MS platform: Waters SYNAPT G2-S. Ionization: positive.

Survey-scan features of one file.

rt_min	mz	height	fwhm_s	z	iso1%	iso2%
7.63	190.107	1.8e3	9	-	-	-
7.63	261.108	1.3e3	6	-	-	-
7.63	283.128	1.1e3	9	-	-	-
7.63	268.117	8.8e2	6	-	-	-
7.63	241.129	8.6e2	7	-	-	-
7.63	383.202	8.4e2	8	-	-	-
7.63	370.149	7.0e2	10	-	-	-
7.63	362.174	6.6e2	18	-	-	-
7.63	456.153	6.5e2	12	-	-	-
7.63	265.084	5.8e2	9	-	-	-
7.63	384.187	5.6e2	22	-	-	-
7.63	224.103	5.4e2	16	-	-	-
7.63	416.159	4.8e2	8	-	-	-
7.64	275.160	2.0e3	5	1	13	-
7.64	295.129	1.1e3	9	-	-	-
7.64	215.139	8.4e2	7	-	-	-
7.64	259.140	7.3e2	9	-	-	-
7.64	224.092	6.8e2	10	-	-	-
7.64	724.338	6.6e2	9	-	-	-
7.64	314.159	6.4e2	11	-	-	-
7.64	132.077	6.4e2	15	-	-	-
7.66	261.144	1.8e3	8	-	-	-
7.66	340.063	1.0e3	7	-	-	-
7.66	687.198	6.9e2	22	-	-	-
7.66	114.066	6.1e2	11	-	-	-
7.68	229.130	2.6e3	16	-	-	-
7.68	360.201	1.6e3	16	1	28	-
7.68	336.165	1.1e3	14	-	-	-
7.68	253.118	7.6e2	6	-	-	-
7.68	290.133	6.7e2	11	-	-	-
7.70	313.052	1.6e3	7	-	-	-
7.70	101.060	1.3e3	7	-	-	-
7.70	168.066	1.1e3	7	-	-	-
7.70	585.288	9.4e2	6	-	-	-
7.70	380.154	7.9e2	7	-	-	-
7.70	247.128	7.3e2	7	-	-	-
7.70	192.032	5.7e2	6	-	-	-
7.70	370.073	5.7e2	4	-	-	-
7.70	241.031	5.3e2	9	-	-	-
7.70	187.108	5.1e2	17	-	-	-
7.70	118.086	5.0e2	14	-	-	-
7.71	812.440	8.4e2	4	-	-	-
7.73	316.175	1.4e3	5	-	-	-
7.73	174.040	7.6e2	7	-	-	-
7.73	276.108	6.0e2	9	-	-	-
7.75	218.113	2.1e3	5	-	-	-
7.75	362.217	1.5e3	5	-	-	-
7.75	227.091	9.0e2	5	-	-	-
7.75	246.109	7.4e2	20	-	-	-
7.75	835.243	7.1e2	4	-	-	-
7.75	262.104	6.8e2	15	-	-	-
7.75	272.111	5.2e2	10	-	-	-
7.76	311.123	1.9e3	7	-	-	-
7.76	271.129	1.3e3	7	-	-	-
7.76	184.097	7.6e2	7	-	-	-
7.76	459.474	6.1e2	45	-	-	-
7.76	316.053	5.8e2	7	-	-	-
7.78	486.191	6.2e2	9	-	-	-
7.78	321.081	5.4e2	7	-	-	-
7.78	232.166	5.2e2	9	-	-	-
7.78	244.129	4.9e2	20	-	-	-
7.78	501.121	4.9e2	15	-	-	-
7.80	361.171	2.4e3	20	-	-	-
7.80	261.109	1.2e3	6	-	-	-
7.80	212.092	9.3e2	16	-	-	-
7.80	216.099	5.0e2	15	-	-	-
7.83	340.064	2.1e3	5	-	-	-
7.83	144.066	1.5e3	6	-	-	-
7.83	207.048	1.1e3	8	-	-	-
7.83	211.059	7.6e2	8	-	-	-
7.83	315.155	7.3e2	27	-	-	-
7.83	322.150	5.7e2	12	-	-	-
7.83	362.148	5.4e2	16	-	-	-
7.83	242.066	5.3e2	15	-	-	-
7.83	341.135	5.1e2	17	-	-	-
7.84	306.154	1.6e3	20	-	-	-
7.84	612.189	8.3e2	9	-	-	-
7.84	515.536	7.6e2	27	-	-	-
7.84	160.040	6.5e2	7	-	-	-
7.84	201.066	6.1e2	5	-	-	-
7.84	246.155	5.7e2	8	-	-	-
7.84	258.145	5.5e2	12	-	-	-
7.84	164.037	5.2e2	10	-	-	-
7.84	222.097	4.9e2	14	-	-	-
7.86	833.239	1.9e3	46	-	-	-
7.86	261.144	1.9e3	7	-	-	-
7.86	162.022	1.6e3	7	-	-	-
7.86	404.058	1.4e3	7	1	19	-
7.86	291.155	1.2e3	5	-	-	-
7.86	611.182	8.3e2	19	-	-	-
7.86	237.036	7.3e2	10	-	-	-
7.86	305.023	5.5e2	7	-	-	-
7.86	260.112	5.2e2	11	-	-	-
7.88	368.061	7.5e2	9	-	-	-
7.88	364.063	6.6e2	11	-	-	-
7.88	233.114	5.6e2	9	-	-	-
7.88	344.162	5.4e2	23	-	-	-
7.88	317.096	5.2e2	24	-	-	-
7.90	422.195	2.5e3	5	1	32	-
7.90	361.088	1.5e3	5	-	-	-
7.90	356.181	1.5e3	6	-	-	-
7.90	204.123	1.2e3	5	-	-	-
7.90	290.134	1.1e3	10	-	-	-
7.90	170.081	1.1e3	20	-	-	-
7.90	297.108	9.9e2	5	-	-	-
7.90	366.063	8.5e2	18	-	-	-
7.90	269.024	5.5e2	6	-	-	-
7.90	262.048	5.1e2	4	-	-	-
7.91	238.069	1.4e3	5	-	-	-
7.91	260.148	8.6e2	5	-	-	-
7.91	357.072	8.1e2	11	1	39	-
7.91	304.138	6.3e2	8	-	-	-
7.91	198.076	6.3e2	9	-	-	-
7.93	271.129	1.9e3	4	-	-	-
7.93	327.096	1.4e3	5	-	-	-
7.93	311.121	1.2e3	4	-	-	-
7.93	242.015	1.1e3	7	-	-	-
7.93	184.097	9.1e2	4	-	-	-
7.93	431.249	5.7e2	16	-	-	-
7.93	252.021	5.2e2	6	-	-	-
7.93	211.107	5.1e2	5	-	-	-
7.95	496.164	1.7e3	8	1	27	-
7.95	268.079	1.2e3	4	-	-	-
7.95	175.039	6.9e2	10	-	-	-
7.95	207.065	5.0e2	7	-	-	-
7.96	249.116	2.3e3	19	-	-	-
7.96	230.102	1.7e3	17	-	-	-
7.96	568.271	1.4e3	21	-	-	-
7.96	284.051	7.3e2	5	-	-	-
7.96	413.104	5.9e2	4	-	-	-
7.98	212.053	2.7e3	6	-	-	-
7.98	302.159	2.1e3	5	1	30	-
7.98	511.250	1.1e3	16	-	-	-
7.98	250.155	8.3e2	7	-	-	-
7.98	354.118	4.9e2	4	-	-	-
8.00	144.065	1.6e3	6	-	-	-
8.00	404.058	1.5e3	5	-	-	-
8.00	420.032	1.4e3	5	-	-	-
8.00	486.196	1.3e3	6	1	22	-
8.00	226.069	1.3e3	7	-	-	-
8.00	178.050	1.1e3	5	-	-	-
8.00	612.188	1.0e3	9	-	-	-
8.00	151.075	1.0e3	9	-	-	-
8.00	160.039	6.3e2	5	-	-	-
8.00	188.034	6.1e2	4	-	-	-
8.00	308.097	6.1e2	7	-	-	-
8.02	290.087	2.5e3	7	1	14	-
8.02	155.081	1.9e3	21	-	-	-
8.02	344.133	1.4e3	8	-	-	-
8.02	168.102	1.2e3	7	-	-	-
8.02	212.103	9.6e2	5	-	-	-
8.02	348.090	8.8e2	6	-	-	-
8.02	449.107	7.7e2	9	1	30	-
8.02	256.094	7.3e2	15	-	-	-
8.02	167.033	7.0e2	5	-	-	-
8.02	425.238	5.8e2	4	-	-	-
8.02	121.029	5.2e2	5	-	-	-
8.03	273.076	1.5e3	16	1	20	-
8.03	211.071	1.5e3	27	-	-	-
8.03	265.085	9.1e2	7	-	-	-
8.03	598.282	7.1e2	18	-	-	-
8.03	365.143	6.3e2	21	-	-	-
8.03	541.260	6.1e2	19	-	-	-
8.03	569.274	5.6e2	10	-	-	-
8.03	381.116	5.5e2	9	-	-	-
8.05	176.092	2.2e3	6	-	-	-
8.05	259.093	1.4e3	26	1	22	-
8.05	279.094	6.4e2	29	-	-	-
8.05	272.124	5.9e2	15	-	-	-
8.05	277.104	5.7e2	41	-	-	-
8.05	272.076	4.8e2	16	-	-	-
8.07	231.069	1.1e3	7	-	-	-
8.07	248.094	6.0e2	16	-	-	-
8.07	448.193	5.6e2	5	-	-	-
8.10	170.092	2.5e3	30	-	-	-
8.10	333.171	1.5e3	8	-	-	-
8.10	270.100	1.3e3	6	-	-	-
8.10	290.135	1.1e3	8	-	-	-
8.10	312.106	9.3e2	6	-	-	-
8.10	204.032	7.6e2	6	-	-	-
8.10	328.081	7.5e2	11	-	-	-
8.10	383.191	6.2e2	14	-	-	-
8.10	127.087	4.9e2	11	-	-	-
8.10	319.128	4.8e2	22	-	-	-
8.11	255.065	2.7e3	6	-	-	-
8.11	196.060	2.4e3	21	-	-	-
8.11	268.136	1.2e3	27	-	-	-
8.11	126.022	1.1e3	8	-	-	-
8.11	330.120	8.7e2	7	-	-	-
8.11	786.359	8.7e2	6	-	-	-
8.11	288.082	7.4e2	8	-	-	-
8.11	238.038	6.7e2	8	-	-	-
8.11	472.108	5.7e2	5	-	-	-
8.11	303.057	5.2e2	5	-	-	-
8.11	318.155	4.9e2	7	-	-	-
8.11	257.113	4.9e2	49	-	-	-
8.13	413.239	2.7e3	7	1	22	-
8.13	116.071	1.8e3	28	-	-	-
8.13	440.213	1.5e3	21	1	31	-
8.13	255.084	1.2e3	11	-	-	-
8.13	197.081	8.4e2	8	-	-	-
8.13	102.055	7.2e2	20	-	-	-
8.13	155.070	7.1e2	9	-	-	-
8.13	232.101	5.7e2	21	-	-	-
8.13	170.045	5.7e2	11	-	-	-
8.13	111.044	5.3e2	5	-	-	-
8.13	579.328	4.8e2	4	-	-	-
8.15	213.076	1.9e3	6	1	16	-
8.15	227.102	1.3e3	20	-	-	-
8.15	543.136	1.1e3	3	-	-	-
8.15	124.039	9.1e2	5	-	-	-
8.15	129.055	8.7e2	6	-	-	-
8.15	301.151	7.6e2	13	1	33	-
8.15	231.085	7.0e2	5	-	-	-
8.15	336.106	6.7e2	6	-	-	-
8.15	210.037	6.4e2	9	-	-	-
8.15	166.049	5.7e2	6	-	-	-
8.15	297.094	5.3e2	16	-	-	-
8.16	514.534	1.7e3	66	-	-	-
8.16	408.179	1.1e3	9	-	-	-
8.16	299.110	1.1e3	15	-	-	-
8.16	401.120	8.6e2	19	-	-	-
8.16	204.134	7.8e2	9	-	-	-
8.16	354.129	7.4e2	5	-	-	-
8.16	141.102	5.5e2	15	-	-	-
8.16	467.248	5.3e2	5	-	-	-
8.18	458.472	1.8e3	55	-	-	-
8.18	360.127	1.6e3	5	-	-	-
8.18	171.076	1.3e3	17	-	-	-
8.18	312.155	8.9e2	22	-	-	-
8.18	261.144	8.5e2	6	-	-	-
8.18	184.061	5.6e2	11	-	-	-
8.18	258.109	5.5e2	5	-	-	-
8.20	302.134	1.6e3	14	-	-	-
8.20	148.061	1.4e3	10	-	-	-
8.20	542.256	1.3e3	12	1	33	-
8.20	195.044	1.0e3	6	-	-	-
8.20	247.129	8.2e2	6	-	-	-
8.20	194.117	6.1e2	10	-	-	-
8.20	320.144	6.1e2	21	-	-	-
8.20	164.071	6.0e2	6	-	-	-
8.20	383.193	5.4e2	17	-	-	-
8.22	126.055	2.5e3	24	-	-	-
8.22	317.171	1.8e3	6	-	-	-
8.22	384.150	1.6e3	7	-	-	-
8.22	342.119	1.4e3	7	-	-	-
8.22	486.502	1.3e3	68	-	-	-
8.22	439.141	1.0e3	14	-	-	-
8.22	300.155	9.6e2	5	-	-	-
8.22	455.115	8.3e2	14	-	-	-
8.22	211.144	7.6e2	12	-	-	-
8.22	347.155	6.0e2	8	-	-	-
8.22	476.176	6.0e2	14	-	-	-
8.22	241.082	5.1e2	12	-	-	-
8.23	285.046	1.7e3	7	-	-	-
8.23	340.009	1.5e3	5	-	-	-
8.23	334.338	1.5e3	63	-	-	-
8.23	315.084	9.9e2	23	-	-	-
8.23	362.369	9.4e2	35	-	-	-
8.23	272.171	8.6e2	22	-	-	-
8.23	280.138	8.5e2	18	-	-	-
8.23	204.033	8.0e2	5	-	-	-
8.23	343.171	7.9e2	7	-	-	-
8.23	274.059	7.5e2	13	-	-	-
8.23	318.168	6.4e2	10	-	-	-
8.23	352.186	6.3e2	10	-	-	-
8.23	343.120	6.2e2	13	-	-	-
8.23	195.077	5.8e2	9	-	-	-
8.23	241.117	5.6e2	6	-	-	-
8.23	573.194	5.4e2	28	-	-	-
8.23	304.050	4.9e2	5	-	-	-
8.25	447.092	2.3e3	5	-	-	-
8.25	258.097	2.1e3	5	-	-	-
8.25	271.060	1.7e3	6	-	-	-
8.25	295.128	1.1e3	7	-	-	-
8.25	292.103	9.8e2	6	-	-	-
8.25	325.139	9.8e2	4	-	-	-
8.25	385.148	9.2e2	17	-	-	-
8.25	324.036	9.2e2	7	-	-	-
8.25	339.153	8.1e2	5	-	-	-
8.25	198.037	7.2e2	9	-	-	-
8.25	623.124	7.2e2	7	-	-	-
8.25	452.206	5.8e2	6	-	-	-
8.25	262.151	5.1e2	15	-	-	-
8.27	351.176	2.1e3	18	1	38	-
8.27	213.087	1.7e3	18	1	15	-
8.27	410.166	1.7e3	16	-	-	-
8.27	310.176	1.7e3	23	-	-	-
8.27	212.139	1.3e3	11	-	-	-
8.27	786.360	8.9e2	4	-	-	-
8.27	276.108	8.6e2	6	-	-	-
8.27	343.123	8.0e2	7	-	-	-
8.27	201.087	6.1e2	7	-	-	-
8.27	177.102	6.0e2	11	-	-	-
8.27	134.045	5.6e2	17	-	-	-
8.27	528.160	5.4e2	8	-	-	-
8.27	218.102	4.9e2	5	-	-	-
8.28	195.113	1.8e3	12	1	18	-
8.28	129.066	1.0e3	9	-	-	-
8.28	144.102	9.8e2	22	-	-	-
8.28	244.166	8.4e2	16	-	-	-
8.28	387.223	8.4e2	5	-	-	-
8.28	115.039	7.5e2	5	-	-	-
8.28	515.538	7.4e2	48	-	-	-
8.28	487.157	6.3e2	30	-	-	-
8.28	321.082	5.9e2	17	-	-	-
8.28	214.126	5.7e2	9	-	-	-
8.28	246.133	5.3e2	4	-	-	-
8.28	103.039	5.2e2	11	-	-	-
8.28	303.071	5.2e2	7	-	-	-
8.28	258.144	4.9e2	19	-	-	-
8.30	199.060	2.4e3	5	1	15	-
8.30	179.071	2.2e3	5	-	-	-
8.30	110.071	2.2e3	15	-	-	-
8.30	217.070	2.1e3	5	-	-	-
8.30	156.077	2.0e3	13	-	-	-
8.30	333.166	1.6e3	20	-	-	-
8.30	281.113	1.4e3	7	-	-	-
8.30	163.060	1.0e3	18	-	-	-
8.30	180.076	9.4e2	6	-	-	-
8.30	164.082	9.3e2	7	-	-	-
8.30	111.055	8.2e2	9	-	-	-
8.30	203.055	7.8e2	5	-	-	-
8.30	230.123	7.8e2	8	-	-	-
8.30	181.108	7.5e2	9	-	-	-
8.30	272.112	7.0e2	13	-	-	-
8.30	198.087	6.4e2	8	-	-	-
8.30	724.337	6.2e2	27	-	-	-
8.30	180.102	6.1e2	17	-	-	-
8.30	385.153	5.0e2	11	-	-	-
8.30	522.201	4.9e2	17	-	-	-
8.32	270.064	2.1e3	16	-	-	-
8.32	240.269	1.2e3	63	-	-	-
8.32	771.361	9.2e2	4	-	-	-
8.32	281.149	8.0e2	12	-	-	-
8.32	687.201	7.6e2	23	-	-	-
8.32	432.116	7.4e2	8	-	-	-
8.32	304.159	7.2e2	6	-	-	-
8.32	328.187	7.1e2	6	-	-	-
8.32	323.126	7.1e2	7	-	-	-
8.32	253.079	6.9e2	14	-	-	-
8.32	296.161	5.5e2	9	-	-	-
8.32	584.267	5.4e2	20	-	-	-
8.32	339.096	5.1e2	8	-	-	-
8.32	321.080	5.0e2	20	-	-	-
8.34	315.131	1.1e3	6	-	-	-
8.34	367.170	9.0e2	9	-	-	-
8.34	671.310	8.0e2	5	-	-	-
8.34	503.078	6.8e2	12	-	-	-
8.34	459.475	6.8e2	47	-	-	-
8.34	309.144	6.3e2	8	-	-	-
8.34	659.229	5.1e2	37	-	-	-
8.36	311.123	1.2e3	6	-	-	-
8.36	166.086	8.7e2	15	-	-	-
8.38	244.140	1.5e3	14	-	-	-
8.38	114.066	1.1e3	18	-	-	-
8.38	237.134	6.7e2	6	-	-	-
8.38	304.172	6.3e2	13	-	-	-
8.38	140.119	5.3e2	15	-	-	-
8.40	162.112	1.4e3	14	-	-	-
8.40	223.119	1.4e3	6	-	-	-
8.40	376.196	8.8e2	15	-	-	-
8.40	132.077	7.5e2	16	-	-	-
8.40	324.129	6.3e2	17	-	-	-
8.42	527.157	2.1e3	21	1	26	-
8.42	145.050	2.0e3	13	-	-	-
8.42	347.072	1.1e3	14	-	-	-
8.42	329.062	5.9e2	13	-	-	-
8.43	325.113	2.2e3	16	-	-	-
8.43	543.131	2.0e3	16	-	-	-
8.43	240.087	1.3e3	5	-	-	-
8.43	127.039	1.2e3	16	-	-	-
8.43	343.063	1.1e3	6	-	-	-
8.43	232.118	9.7e2	6	-	-	-
8.43	140.034	9.4e2	7	-	-	-
8.43	323.160	9.1e2	16	-	-	-
8.43	355.073	6.7e2	6	-	-	-
8.43	122.024	6.3e2	8	-	-	-
8.43	252.053	5.1e2	15	-	-	-
8.45	482.150	9.2e2	7	-	-	-
8.45	268.300	7.0e2	49	-	-	-
8.45	256.093	6.5e2	6	-	-	-
8.45	154.087	6.2e2	12	-	-	-
8.45	218.102	5.2e2	6	-	-	-
8.47	430.170	1.4e3	6	1	30	-
8.47	450.128	8.1e2	6	-	-	-
8.47	281.112	6.9e2	4	-	-	-
8.47	278.097	6.1e2	11	-	-	-
8.47	100.039	5.7e2	5	-	-	-
8.48	832.240	2.4e3	91	-	-	-
8.48	232.140	1.1e3	8	-	-	-
8.48	475.108	6.6e2	8	-	-	-
8.48	227.092	4.8e2	11	-	-	-
8.50	233.113	4.8e2	6	-	-	-
8.52	304.151	1.1e3	7	-	-	-
8.52	491.080	1.0e3	6	-	-	-
8.52	397.056	7.0e2	11	-	-	-
8.52	526.195	6.4e2	4	-	-	-
8.54	165.054	2.2e3	5	1	14	-
8.54	376.124	2.0e3	5	-	-	-
